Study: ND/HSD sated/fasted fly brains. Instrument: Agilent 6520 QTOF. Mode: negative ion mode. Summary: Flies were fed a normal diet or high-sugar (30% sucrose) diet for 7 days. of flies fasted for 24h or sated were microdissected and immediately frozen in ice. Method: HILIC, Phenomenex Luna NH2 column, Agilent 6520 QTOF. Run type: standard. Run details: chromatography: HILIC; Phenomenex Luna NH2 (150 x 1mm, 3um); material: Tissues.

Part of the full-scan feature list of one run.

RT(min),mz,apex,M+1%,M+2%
25.62,425.517,6.6e2,-,-
25.63,417.531,6.4e2,-,-
25.63,684.793,6.4e2,-,-
25.67,318.509,7.8e2,-,-
25.68,491.796,6.3e2,-,-
25.70,134.973,6.5e2,-,-
25.72,338.985,1.3e3,-,-
25.72,312.986,7.0e2,-,-
25.72,742.759,6.6e2,-,-
25.72,390.868,6.3e2,-,-
25.72,597.817,6.1e2,-,-
25.73,186.975,1.8e3,-,-
25.73,116.964,1.7e3,-,-
25.73,372.868,1.5e3,-,-
25.73,364.888,8.8e2,-,-
25.73,559.806,8.2e2,-,-
25.73,270.932,7.9e2,-,-
25.73,208.072,7.6e2,-,-
25.73,337.064,7.6e2,-,-
25.73,726.783,6.4e2,68,-
25.73,372.970,6.1e2,-,-
25.75,413.858,1.8e3,-,-
25.75,176.931,9.5e2,-,-
25.75,595.797,8.4e2,-,-
25.75,254.952,6.8e2,-,-
25.75,177.044,6.5e2,-,-
25.75,544.850,6.4e2,-,-
25.77,374.851,1.3e3,-,-
25.77,353.858,1.3e3,-,-
25.77,314.895,1.0e3,-,-
25.77,400.867,8.2e2,-,-
25.77,551.820,7.8e2,-,-
25.77,317.891,7.2e2,-,-
25.77,672.753,6.9e2,-,-
25.78,276.880,8.0e2,-,-
25.82,413.876,1.7e3,-,-
25.82,252.924,9.4e2,-,-
25.82,478.837,8.2e2,-,-
25.82,983.994,7.5e2,-,-
25.83,354.950,8.9e2,-,-
25.83,551.810,7.9e2,-,-
25.83,208.069,6.9e2,-,-
25.83,312.981,6.6e2,-,-
25.87,260.919,1.4e3,-,-
25.88,311.903,1.6e3,-,-
25.88,374.857,1.1e3,-,-
25.88,276.930,8.6e2,-,-
25.88,253.020,8.6e2,-,-
25.90,537.806,8.9e2,-,-
25.90,212.914,8.9e2,-,-
25.90,674.797,6.8e2,-,-
25.93,143.107,6.5e2,-,-
25.95,655.794,1.5e3,-,-
25.95,553.816,1.2e3,-,-
25.95,330.848,6.8e2,-,-
25.97,621.825,9.1e2,-,-
25.97,521.849,6.2e2,-,-
25.98,1041.042,1.2e3,-,-
25.98,727.790,6.9e2,-,-
25.98,984.007,6.7e2,-,-
25.98,613.785,6.3e2,-,-
26.00,413.825,1.4e3,-,-
26.00,595.815,1.3e3,-,-
26.00,330.905,1.2e3,-,-
26.00,168.964,7.0e2,-,-
26.02,742.758,6.9e2,-,-
26.02,543.851,6.4e2,-,-
26.03,260.922,1.4e3,-,-
26.03,272.884,9.1e2,-,-
26.05,254.957,7.1e2,-,-
26.05,372.965,6.9e2,-,-
26.05,702.805,6.9e2,-,-
26.05,735.771,6.3e2,-,-
26.05,778.775,6.1e2,61,-
26.10,252.921,1.0e3,-,-
26.10,285.048,1.0e3,-,-
26.10,198.953,7.2e2,-,-
26.12,640.784,1.2e3,-,-
26.12,621.827,1.0e3,-,-
26.12,581.814,9.5e2,-,-
26.12,339.899,9.2e2,-,-
26.12,191.021,8.5e2,-,-
26.12,114.926,8.1e2,-,-
26.12,292.086,6.9e2,-,-
26.12,254.951,6.5e2,-,-
26.13,431.833,8.9e2,-,-
26.13,356.993,7.5e2,-,-
26.13,332.893,7.5e2,-,-
26.13,804.772,7.4e2,-,-
26.13,521.851,7.2e2,-,-
26.15,134.048,9.4e2,-,-
26.15,312.984,8.3e2,-,-
26.15,863.746,6.1e2,-,-
26.17,658.791,1.1e3,-,-
26.17,1030.010,1.0e3,-,-
26.17,762.765,9.6e2,-,-
26.17,558.065,7.5e2,-,-
26.17,508.990,6.6e2,-,-
26.18,503.999,1.8e3,21,-
26.18,581.897,1.1e3,-,-
